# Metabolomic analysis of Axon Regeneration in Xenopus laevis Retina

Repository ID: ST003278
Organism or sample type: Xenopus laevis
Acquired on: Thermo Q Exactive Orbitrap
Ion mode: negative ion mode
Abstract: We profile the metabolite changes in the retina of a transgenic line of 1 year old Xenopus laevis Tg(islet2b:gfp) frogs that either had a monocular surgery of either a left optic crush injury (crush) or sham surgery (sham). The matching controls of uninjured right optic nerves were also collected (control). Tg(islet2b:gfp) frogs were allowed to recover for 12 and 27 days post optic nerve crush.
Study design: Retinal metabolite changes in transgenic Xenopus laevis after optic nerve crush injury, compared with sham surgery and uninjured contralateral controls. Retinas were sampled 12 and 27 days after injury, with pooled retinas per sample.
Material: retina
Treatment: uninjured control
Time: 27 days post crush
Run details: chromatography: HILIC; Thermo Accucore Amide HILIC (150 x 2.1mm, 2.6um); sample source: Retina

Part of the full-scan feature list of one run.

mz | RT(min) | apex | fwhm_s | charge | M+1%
82.9528 | 10.66 | 5.7e3 | 8 | - | -
258.9160 | 10.66 | 4.1e3 | 9 | - | -
184.8858 | 10.66 | 3.3e3 | 8 | - | -
107.9927 | 10.66 | 2.3e3 | 8 | - | -
232.9146 | 10.66 | 2.2e3 | 19 | - | -
166.8324 | 10.66 | 2.1e3 | 8 | - | -
84.9499 | 10.66 | 2.0e3 | 14 | - | -
92.9268 | 10.66 | 2.0e3 | 12 | - | -
137.0081 | 10.66 | 1.7e3 | 8 | - | -
174.9554 | 10.74 | 4.3e4 | 3 | - | -
188.9711 | 10.74 | 1.9e4 | 17 | - | -
180.9724 | 10.74 | 1.8e4 | 6 | - | -
248.9604 | 10.74 | 9.8e3 | 4 | - | -
102.9556 | 10.76 | 5.2e3 | 5 | - | -
132.8668 | 10.79 | 1.5e4 | 9 | - | -
128.9585 | 10.79 | 6.4e3 | 17 | - | -
326.9036 | 10.79 | 2.3e3 | 13 | - | -
174.8642 | 10.79 | 2.3e3 | 13 | - | -
164.8353 | 10.83 | 3.1e4 | 10 | - | -
190.9279 | 10.83 | 2.8e4 | 9 | 1 | 4
119.0339 | 10.83 | 1.8e4 | 4 | - | -
134.8638 | 10.83 | 1.0e4 | 19 | - | -
180.8990 | 10.83 | 1.0e4 | 9 | - | -
218.0932 | 10.83 | 5.3e3 | 15 | 1 | 24
186.8828 | 10.83 | 4.1e3 | 9 | - | -
316.9480 | 10.83 | 3.7e3 | 12 | - | -
137.0082 | 10.83 | 3.6e3 | 12 | - | -
206.9441 | 10.83 | 2.4e3 | 12 | - | -
158.9902 | 10.83 | 2.1e3 | 9 | - | -
189.8575 | 10.83 | 1.9e3 | 13 | - | -
344.9792 | 10.83 | 1.8e3 | 8 | - | -
242.9435 | 10.88 | 9.1e3 | 21 | - | -
258.9160 | 10.88 | 7.2e3 | 12 | - | -
189.9310 | 10.88 | 5.6e3 | 13 | - | -
170.9435 | 10.88 | 4.4e3 | 13 | - | -
140.9851 | 10.88 | 3.5e3 | 14 | - | -
262.9764 | 10.88 | 3.5e3 | 18 | - | -
203.9468 | 10.88 | 3.0e3 | 12 | - | -
129.9747 | 10.88 | 2.3e3 | 13 | - | -
238.9316 | 10.88 | 2.3e3 | 20 | - | -
105.9593 | 10.88 | 2.2e3 | 14 | - | -
270.9751 | 10.88 | 1.9e3 | 13 | - | -
179.9021 | 10.88 | 1.8e3 | 13 | - | -
174.9554 | 10.92 | 3.6e4 | 7 | - | -
170.8701 | 10.92 | 2.9e4 | 14 | - | -
172.0873 | 10.92 | 2.7e4 | 7 | 1 | 13
204.9437 | 10.92 | 2.6e4 | 12 | - | -
180.9724 | 10.92 | 1.9e4 | 4 | - | -
172.8672 | 10.92 | 1.8e4 | 12 | - | -
208.0643 | 10.92 | 1.7e4 | 16 | 1 | 14
127.0002 | 10.92 | 1.4e4 | 6 | - | -
184.8859 | 10.92 | 9.9e3 | 12 | - | -
158.8459 | 10.92 | 8.0e3 | 13 | - | -
421.2270 | 10.92 | 7.4e3 | 15 | 1 | 27
136.8621 | 10.92 | 6.5e3 | 13 | - | -
146.9377 | 10.92 | 6.3e3 | 13 | - | -
194.9148 | 10.92 | 5.5e3 | 12 | - | -
158.9777 | 10.92 | 5.5e3 | 13 | - | -
126.8800 | 10.92 | 5.2e3 | 12 | - | -
182.8961 | 10.92 | 5.1e3 | 13 | - | -
272.9318 | 10.92 | 4.8e3 | 9 | - | -
202.9870 | 10.92 | 4.7e3 | 9 | - | -
187.8604 | 10.92 | 4.0e3 | 12 | - | -
128.8770 | 10.92 | 3.7e3 | 7 | - | -
192.9283 | 10.92 | 3.1e3 | 13 | - | -
188.9325 | 10.92 | 3.1e3 | 13 | - | -
248.8871 | 10.92 | 2.9e3 | 14 | - | -
334.9023 | 10.92 | 2.6e3 | 13 | - | -
172.9934 | 10.92 | 2.4e3 | 13 | - | -
136.8609 | 10.92 | 2.3e3 | 13 | - | -
168.8747 | 10.92 | 2.0e3 | 13 | - | -
265.1481 | 10.92 | 2.0e3 | 13 | - | -
320.8865 | 10.92 | 1.9e3 | 13 | - | -
262.9029 | 10.92 | 1.9e3 | 13 | - | -
196.9465 | 10.92 | 1.9e3 | 13 | - | -
235.0835 | 10.95 | 4.3e3 | 15 | - | -
172.0873 | 11.18 | 1.7e4 | 4 | - | -
119.0338 | 11.18 | 1.1e4 | 5 | - | -
208.0642 | 11.18 | 8.7e3 | 6 | - | -
132.8668 | 11.18 | 5.7e3 | 5 | - | -
102.9555 | 11.18 | 5.6e3 | 7 | - | -
134.8638 | 11.18 | 4.5e3 | 7 | - | -
127.0002 | 11.18 | 4.5e3 | 5 | - | -
80.9736 | 11.27 | 3.7e4 | 4 | - | -
132.8668 | 11.27 | 3.0e4 | 4 | - | -
208.0643 | 11.27 | 2.7e4 | 10 | - | -
82.9706 | 11.27 | 1.4e4 | 8 | - | -
102.9555 | 11.27 | 1.2e4 | 7 | - | -
210.0614 | 11.27 | 8.9e3 | 9 | - | -
105.9592 | 11.27 | 5.0e3 | 4 | - | -
119.0339 | 11.32 | 2.5e4 | 8 | - | -
180.9724 | 11.32 | 2.4e4 | 9 | - | -
127.0002 | 11.32 | 2.2e4 | 9 | - | -
421.2271 | 11.32 | 1.5e4 | 8 | - | -
248.9605 | 11.32 | 1.1e4 | 8 | - | -
194.9882 | 11.32 | 6.3e3 | 8 | - | -
129.9748 | 11.32 | 3.3e3 | 9 | - | -
330.9638 | 11.32 | 3.1e3 | 14 | - | -
134.8638 | 11.35 | 1.9e4 | 4 | - | -
82.9529 | 11.46 | 2.3e4 | 4 | - | -
119.0339 | 11.46 | 2.3e4 | 4 | - | -
132.8668 | 11.46 | 2.2e4 | 4 | - | -
180.9724 | 11.46 | 2.0e4 | 4 | - | -
174.9554 | 11.46 | 1.8e4 | 4 | - | -
127.0002 | 11.46 | 1.3e4 | 4 | - | -
248.9605 | 11.46 | 7.6e3 | 4 | - | -
136.8621 | 11.46 | 5.8e3 | 3 | - | -
316.9482 | 11.46 | 3.0e3 | 4 | - | -
80.9736 | 11.60 | 4.4e4 | 4 | - | -
132.8668 | 11.60 | 3.7e4 | 4 | - | -
208.0643 | 11.60 | 3.1e4 | 4 | - | -
82.9528 | 11.60 | 2.3e4 | 4 | - | -
180.9723 | 11.60 | 1.7e4 | 4 | - | -
82.9706 | 11.60 | 1.7e4 | 4 | - | -
174.9554 | 11.60 | 1.7e4 | 4 | - | -
158.8458 | 11.60 | 1.6e4 | 4 | - | -
127.0002 | 11.60 | 1.1e4 | 4 | - | -
92.0058 | 11.60 | 1.0e4 | 5 | - | -
170.9435 | 11.60 | 7.2e3 | 7 | - | -
187.8604 | 11.60 | 6.8e3 | 3 | - | -
128.9585 | 11.60 | 5.2e3 | 4 | - | -
256.9593 | 11.60 | 3.9e3 | 8 | - | -
208.9342 | 11.61 | 2.0e4 | 13 | - | -
159.8443 | 11.61 | 1.5e4 | 5 | - | -
210.9313 | 11.61 | 8.8e3 | 5 | - | -
170.8325 | 11.61 | 6.4e3 | 6 | - | -
168.8355 | 11.61 | 4.7e3 | 6 | - | -
130.9563 | 11.61 | 3.9e3 | 7 | - | -
286.9122 | 11.61 | 3.4e3 | 14 | - | -
172.8295 | 11.61 | 3.4e3 | 8 | - | -
178.9422 | 11.61 | 2.1e3 | 8 | - | -
209.9338 | 11.61 | 2.0e3 | 7 | - | -
169.8731 | 11.61 | 2.0e3 | 19 | - | -
171.8703 | 11.61 | 1.8e3 | 10 | - | -
789.4453 | 11.61 | 1.7e3 | 5 | - | -
134.8638 | 11.67 | 3.0e4 | 4 | - | -
190.9279 | 11.67 | 2.7e4 | 7 | - | -
102.9556 | 11.67 | 2.6e4 | 4 | - | -
174.9554 | 11.67 | 2.5e4 | 4 | - | -
170.8701 | 11.67 | 2.4e4 | 5 | - | -
119.0339 | 11.67 | 2.3e4 | 5 | - | -
84.9499 | 11.67 | 2.3e4 | 12 | - | -
204.9437 | 11.67 | 2.1e4 | 9 | - | -
172.8672 | 11.67 | 1.8e4 | 7 | - | -
166.8324 | 11.67 | 1.7e4 | 9 | - | -
94.9893 | 11.67 | 1.6e4 | 6 | - | -
188.9711 | 11.67 | 1.3e4 | 5 | - | -
92.9268 | 11.67 | 1.2e4 | 5 | - | -
184.8859 | 11.67 | 1.2e4 | 7 | - | -
93.0067 | 11.67 | 1.0e4 | 5 | - | -
94.9238 | 11.67 | 8.4e3 | 6 | - | -
107.9927 | 11.67 | 7.2e3 | 5 | - | -
242.9434 | 11.67 | 5.3e3 | 8 | - | -
160.9146 | 11.67 | 3.2e3 | 7 | - | -
166.9236 | 11.67 | 3.1e3 | 9 | - | -
154.8976 | 11.67 | 2.2e3 | 7 | - | -
135.0748 | 11.67 | 1.8e3 | 9 | - | -
256.0495 | 11.70 | 1.5e4 | 6 | - | -
132.8668 | 11.74 | 4.0e4 | 6 | - | -
152.8828 | 11.74 | 2.1e3 | 13 | - | -
256.9194 | 11.75 | 2.6e3 | 17 | - | -
190.9279 | 11.84 | 3.8e4 | 4 | - | -
187.8604 | 11.84 | 3.5e4 | 4 | - | -
170.8701 | 11.84 | 3.2e4 | 4 | - | -
134.8650 | 11.84 | 2.8e4 | 9 | - | -
204.9436 | 11.84 | 2.6e4 | 4 | - | -
82.9706 | 11.84 | 2.3e4 | 5 | - | -
189.8575 | 11.84 | 2.2e4 | 4 | - | -
172.8671 | 11.84 | 2.1e4 | 4 | - | -
166.8323 | 11.84 | 2.0e4 | 4 | - | -
92.0058 | 11.84 | 1.9e4 | 4 | - | -
180.8990 | 11.84 | 1.8e4 | 4 | - | -
102.9556 | 11.84 | 1.4e4 | 4 | - | -
119.0338 | 11.84 | 1.3e4 | 7 | - | -
128.9585 | 11.84 | 1.3e4 | 4 | - | -
194.9147 | 11.84 | 8.0e3 | 7 | - | -
258.9160 | 11.84 | 6.6e3 | 3 | - | -
194.9881 | 11.84 | 5.8e3 | 10 | - | -
193.8149 | 11.84 | 5.3e3 | 7 | - | -
94.9893 | 11.84 | 5.1e3 | 5 | - | -
182.8960 | 11.84 | 5.1e3 | 7 | - | -
191.8545 | 11.84 | 3.4e3 | 5 | - | -
179.9021 | 11.84 | 3.3e3 | 5 | - | -
789.4538 | 11.86 | 1.7e3 | 15 | - | -
255.8221 | 11.89 | 2.1e4 | 4 | - | -
257.8192 | 11.89 | 1.9e4 | 8 | - | -
201.8015 | 11.89 | 1.7e4 | 6 | - | -
259.8163 | 11.89 | 6.8e3 | 8 | - | -
286.0811 | 11.89 | 4.8e3 | 17 | - | -
188.8969 | 11.89 | 4.2e3 | 10 | - | -
167.9309 | 11.89 | 3.8e3 | 5 | - | -
203.7986 | 11.89 | 2.1e3 | 24 | - | -
187.8604 | 11.91 | 1.4e4 | 4 | - | -
142.9088 | 11.91 | 2.4e3 | 16 | - | -
87.7143 | 11.93 | 1.9e3 | 13 | - | -
134.8650 | 11.96 | 4.2e4 | 7 | - | -
158.8459 | 11.96 | 4.1e4 | 7 | - | -
189.8575 | 11.96 | 3.1e4 | 6 | - | -
136.8621 | 11.96 | 2.5e4 | 7 | - | -
166.8324 | 11.96 | 2.1e4 | 5 | - | -
136.8609 | 11.96 | 1.1e4 | 7 | - | -
248.9605 | 11.96 | 1.0e4 | 7 | - | -
209.0676 | 11.96 | 7.9e3 | 10 | - | -
135.9700 | 11.96 | 7.0e3 | 6 | - | -
186.8827 | 11.96 | 5.7e3 | 6 | - | -
170.9435 | 11.96 | 5.7e3 | 8 | - | -
186.1030 | 11.96 | 5.2e3 | 7 | - | -
179.8411 | 11.96 | 2.0e3 | 8 | - | -
190.9279 | 11.98 | 3.9e4 | 7 | - | -
170.8701 | 11.98 | 3.0e4 | 7 | - | -
204.9437 | 11.98 | 2.8e4 | 7 | - | -
172.8671 | 11.98 | 2.8e4 | 16 | - | -
180.9724 | 11.98 | 2.4e4 | 8 | - | -
180.8990 | 11.98 | 2.2e4 | 7 | - | -
102.9556 | 11.98 | 2.1e4 | 13 | - | -
174.9554 | 11.98 | 1.8e4 | 7 | - | -
128.9585 | 11.98 | 1.7e4 | 7 | - | -
127.0002 | 11.98 | 1.5e4 | 7 | - | -
184.8859 | 11.98 | 8.8e3 | 5 | - | -
262.9763 | 11.98 | 4.8e3 | 8 | - | -
191.8546 | 11.98 | 4.7e3 | 6 | - | -
162.8347 | 11.98 | 4.4e3 | 15 | - | -
129.9747 | 11.98 | 4.1e3 | 8 | - | -
135.0748 | 11.98 | 2.3e3 | 24 | - | -
92.9268 | 12.00 | 7.8e3 | 13 | - | -
130.9556 | 12.00 | 3.1e3 | 9 | - | -
89.0231 | 12.00 | 2.6e3 | 13 | - | -
90.9793 | 12.00 | 1.9e3 | 13 | - | -
187.8604 | 12.02 | 3.2e4 | 5 | - | -
205.8392 | 12.02 | 1.3e4 | 7 | - | -
207.8363 | 12.02 | 1.3e4 | 7 | - | -
158.9902 | 12.02 | 1.1e4 | 16 | - | -
155.8732 | 12.02 | 1.0e4 | 6 | - | -
212.9788 | 12.02 | 8.9e3 | 14 | - | -
148.0064 | 12.02 | 5.1e3 | 21 | - | -
219.8550 | 12.02 | 4.9e3 | 10 | - | -
144.9908 | 12.02 | 2.7e3 | 18 | - | -
439.6846 | 12.02 | 1.8e3 | 16 | - | -
82.9707 | 12.03 | 3.2e4 | 4 | - | -
119.0339 | 12.03 | 2.4e4 | 9 | - | -
107.9927 | 12.03 | 1.2e4 | 8 | - | -
94.9893 | 12.03 | 1.1e4 | 13 | - | -
194.9882 | 12.03 | 7.0e3 | 9 | - | -
244.9853 | 12.03 | 5.3e3 | 26 | - | -
162.9815 | 12.03 | 4.8e3 | 9 | - | -
96.9863 | 12.03 | 4.1e3 | 8 | - | -
206.9440 | 12.03 | 3.8e3 | 8 | - | -
203.9467 | 12.03 | 3.6e3 | 13 | - | -
88.0027 | 12.03 | 3.4e3 | 12 | - | -
196.9118 | 12.03 | 3.2e3 | 21 | - | -
128.9319 | 12.03 | 2.5e3 | 7 | - | -
220.9600 | 12.03 | 2.3e3 | 10 | - | -
250.8842 | 12.03 | 2.3e3 | 8 | - | -
68.9944 | 12.03 | 2.1e3 | 19 | - | -
117.0182 | 12.03 | 1.9e3 | 9 | - | -
326.9036 | 12.03 | 1.9e3 | 15 | - | -
334.9026 | 12.03 | 1.8e3 | 12 | - | -
194.9148 | 12.09 | 1.2e4 | 14 | - | -
188.9712 | 12.09 | 1.2e4 | 22 | - | -
258.9160 | 12.09 | 1.1e4 | 22 | - | -
218.9594 | 12.09 | 1.1e4 | 19 | - | -
94.9238 | 12.09 | 4.6e3 | 9 | - | -
106.0215 | 12.09 | 3.6e3 | 14 | - | -
137.0082 | 12.09 | 2.9e3 | 13 | - | -
190.9279 | 12.10 | 3.6e4 | 3 | - | -
166.8324 | 12.10 | 2.2e4 | 7 | - | -
119.0339 | 12.10 | 1.8e4 | 3 | - | -
248.8870 | 12.10 | 4.7e3 | 24 | - | -
272.9318 | 12.10 | 4.7e3 | 18 | - | -
136.9088 | 12.10 | 3.8e3 | 9 | - | -
169.8732 | 12.10 | 2.3e3 | 12 | - | -
202.9869 | 12.10 | 2.1e3 | 14 | - | -
172.8295 | 12.10 | 1.8e3 | 12 | - | -
170.8700 | 12.16 | 4.5e4 | 4 | - | -
189.8574 | 12.16 | 4.1e4 | 4 | - | -
180.9723 | 12.16 | 4.1e4 | 4 | - | -
204.9436 | 12.16 | 4.1e4 | 4 | - | -
136.8620 | 12.16 | 3.3e4 | 4 | - | -
210.0613 | 12.16 | 2.9e4 | 4 | 1 | 12
127.0002 | 12.16 | 2.8e4 | 4 | - | -
180.8989 | 12.16 | 2.4e4 | 4 | - | -
248.9605 | 12.16 | 2.2e4 | 6 | - | -
184.8859 | 12.16 | 2.0e4 | 5 | - | -
174.9553 | 12.16 | 1.8e4 | 4 | - | -
155.8732 | 12.16 | 1.5e4 | 4 | - | -
201.8015 | 12.16 | 1.5e4 | 4 | - | -
136.8609 | 12.16 | 1.4e4 | 7 | - | -
257.8192 | 12.16 | 9.6e3 | 4 | - | -
129.9747 | 12.16 | 9.6e3 | 7 | - | -
135.9700 | 12.16 | 9.5e3 | 4 | - | -
262.9762 | 12.16 | 9.0e3 | 6 | - | -
194.9881 | 12.16 | 8.9e3 | 4 | - | -
255.8220 | 12.16 | 8.1e3 | 4 | - | -
214.1345 | 12.16 | 7.8e3 | 4 | - | -
316.9480 | 12.16 | 7.8e3 | 6 | - | -
381.1603 | 12.16 | 7.5e3 | 7 | - | -
188.8969 | 12.16 | 6.7e3 | 4 | - | -
200.1188 | 12.16 | 6.6e3 | 4 | - | -
138.8591 | 12.16 | 6.5e3 | 4 | - | -
113.9878 | 12.16 | 5.8e3 | 4 | - | -
189.9310 | 12.16 | 5.6e3 | 22 | - | -
167.9309 | 12.16 | 5.3e3 | 5 | - | -
119.9458 | 12.16 | 5.0e3 | 5 | - | -
123.9010 | 12.16 | 4.8e3 | 6 | - | -
160.9534 | 12.16 | 4.8e3 | 13 | - | -
157.8713 | 12.16 | 4.6e3 | 13 | - | -
157.8701 | 12.16 | 4.5e3 | 5 | - | -
344.9793 | 12.16 | 4.4e3 | 15 | - | -
140.9118 | 12.16 | 4.3e3 | 16 | - | -
190.8939 | 12.16 | 3.9e3 | 6 | - | -
166.9147 | 12.16 | 3.6e3 | 5 | - | -
259.8163 | 12.16 | 3.6e3 | 6 | - | -
262.9028 | 12.16 | 3.3e3 | 18 | - | -
146.9650 | 12.16 | 3.3e3 | 5 | - | -
307.9608 | 12.16 | 3.0e3 | 19 | - | -
298.0965 | 12.16 | 3.0e3 | 6 | - | -
231.0707 | 12.16 | 2.7e3 | 12 | - | -
238.8581 | 12.16 | 2.5e3 | 22 | - | -
178.9422 | 12.16 | 2.4e3 | 17 | - | -
114.9887 | 12.16 | 2.3e3 | 13 | - | -
284.0809 | 12.16 | 2.2e3 | 29 | - | -
164.8991 | 12.16 | 1.9e3 | 13 | - | -
182.0219 | 12.16 | 1.9e3 | 9 | - | -
134.8638 | 12.23 | 4.1e4 | 4 | - | -
187.8603 | 12.23 | 3.3e4 | 4 | - | -
82.9706 | 12.23 | 3.1e4 | 5 | - | -
204.9436 | 12.23 | 3.0e4 | 4 | - | -
92.0058 | 12.23 | 3.0e4 | 4 | - | -
172.8671 | 12.23 | 1.9e4 | 7 | - | -
119.0338 | 12.23 | 1.8e4 | 4 | - | -
180.8989 | 12.23 | 1.8e4 | 5 | - | -
128.9585 | 12.23 | 1.5e4 | 5 | - | -
127.0002 | 12.23 | 1.3e4 | 5 | - | -
184.8858 | 12.23 | 1.3e4 | 5 | - | -
174.9553 | 12.23 | 1.2e4 | 5 | - | -
107.9926 | 12.23 | 1.1e4 | 4 | - | -
182.8960 | 12.23 | 7.4e3 | 24 | - | -
126.9348 | 12.23 | 4.1e3 | 15 | - | -
136.8621 | 12.26 | 2.6e4 | 5 | - | -
158.8458 | 12.26 | 2.2e4 | 6 | - | -
166.8323 | 12.26 | 1.2e4 | 6 | - | -
381.1602 | 12.26 | 7.3e3 | 4 | - | -
186.1030 | 12.26 | 6.6e3 | 5 | - | -
157.8715 | 12.26 | 4.8e3 | 13 | - | -
188.8969 | 12.26 | 4.2e3 | 4 | - | -
305.9633 | 12.26 | 3.2e3 | 29 | - | -
160.8379 | 12.26 | 2.9e3 | 6 | - | -
222.0801 | 12.26 | 2.2e3 | 19 | - | -
178.9766 | 12.26 | 2.0e3 | 37 | - | -
132.8668 | 12.38 | 4.2e4 | 9 | - | -
187.8604 | 12.42 | 4.5e4 | 3 | 1 | 4
190.9279 | 12.42 | 3.4e4 | 6 | - | -
84.9499 | 12.42 | 3.4e4 | 4 | - | -
170.8701 | 12.42 | 3.0e4 | 4 | - | -
180.9724 | 12.42 | 3.0e4 | 4 | - | -
158.8458 | 12.42 | 2.9e4 | 3 | - | -
204.9436 | 12.42 | 2.7e4 | 5 | - | -
119.0339 | 12.42 | 2.6e4 | 4 | - | -
127.0002 | 12.42 | 2.0e4 | 4 | - | -
172.8671 | 12.42 | 1.7e4 | 4 | - | -
102.9556 | 12.42 | 1.4e4 | 4 | - | -
248.9604 | 12.42 | 1.2e4 | 4 | - | -
166.8323 | 12.42 | 1.1e4 | 6 | - | -
218.9594 | 12.42 | 1.1e4 | 7 | - | -
161.8416 | 12.42 | 1.1e4 | 5 | - | -
174.9553 | 12.42 | 1.0e4 | 4 | - | -
136.8609 | 12.42 | 1.0e4 | 4 | - | -
194.9882 | 12.42 | 1.0e4 | 4 | - | -
186.8829 | 12.42 | 9.2e3 | 6 | - | -
262.9762 | 12.42 | 6.1e3 | 4 | - | -
105.9592 | 12.42 | 3.5e3 | 5 | - | -
236.0958 | 12.42 | 2.3e3 | 43 | - | -
421.2268 | 12.42 | 1.9e3 | 16 | - | -
789.3992 | 12.42 | 1.9e3 | 17 | - | -
232.1090 | 12.42 | 1.8e3 | 42 | - | -
188.8969 | 12.47 | 5.0e3 | 17 | - | -
284.0810 | 12.47 | 1.9e3 | 4 | - | -
87.7145 | 12.47 | 1.7e3 | 44 | - | -
391.1892 | 12.47 | 1.7e3 | 25 | - | -
134.8648 | 12.49 | 4.1e4 | 4 | - | -
189.8575 | 12.49 | 3.1e4 | 4 | - | -
158.8459 | 12.49 | 2.8e4 | 4 | - | -
258.0466 | 12.49 | 2.7e4 | 4 | - | -
136.8621 | 12.49 | 2.6e4 | 4 | - | -
286.0811 | 12.49 | 1.1e4 | 8 | 1 | 18
161.8416 | 12.49 | 1.0e4 | 4 | - | -
155.8733 | 12.49 | 1.0e4 | 4 | - | -
136.8609 | 12.49 | 9.1e3 | 4 | - | -
127.0002 | 12.49 | 9.1e3 | 4 | - | -
257.0529 | 12.49 | 8.5e3 | 4 | - | -
219.8550 | 12.49 | 8.3e3 | 4 | - | -
200.1188 | 12.49 | 6.6e3 | 4 | - | -
119.0339 | 12.49 | 5.3e3 | 4 | - | -
157.8716 | 12.49 | 4.1e3 | 4 | - | -
167.9309 | 12.49 | 2.7e3 | 16 | - | -
156.0556 | 12.49 | 1.8e3 | 9 | - | -
170.8700 | 12.56 | 2.2e4 | 7 | - | -
128.9584 | 12.56 | 1.0e4 | 4 | - | -
211.0647 | 12.56 | 4.3e3 | 7 | - | -
146.9650 | 12.56 | 2.4e3 | 17 | - | -
